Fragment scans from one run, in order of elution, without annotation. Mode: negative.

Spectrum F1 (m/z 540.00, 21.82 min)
540.000:100

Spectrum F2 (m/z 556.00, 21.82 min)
556.000:100

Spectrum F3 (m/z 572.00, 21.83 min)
572.000:100

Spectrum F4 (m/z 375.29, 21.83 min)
375.290:100

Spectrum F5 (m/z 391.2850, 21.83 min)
391.285:100

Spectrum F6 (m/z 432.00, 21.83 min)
432.000:100

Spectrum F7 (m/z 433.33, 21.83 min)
433.330:100

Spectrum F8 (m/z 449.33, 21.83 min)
449.330:100

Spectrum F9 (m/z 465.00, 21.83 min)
465.000:100

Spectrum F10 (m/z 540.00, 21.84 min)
540.000:100

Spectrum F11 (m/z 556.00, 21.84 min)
556.000:100

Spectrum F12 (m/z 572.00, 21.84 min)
572.000:100

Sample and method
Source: Mus musculus
Instrument: Thermo TSQ Quantiva
Material: Gallbladder
Genotype: liver-specific TCF7L2 DNA-binding domain deletion (Hep-TCF7L2 delta DBD)
Treatment: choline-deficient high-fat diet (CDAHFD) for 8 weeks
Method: bile acid analysis, targeted LC-MS
Project: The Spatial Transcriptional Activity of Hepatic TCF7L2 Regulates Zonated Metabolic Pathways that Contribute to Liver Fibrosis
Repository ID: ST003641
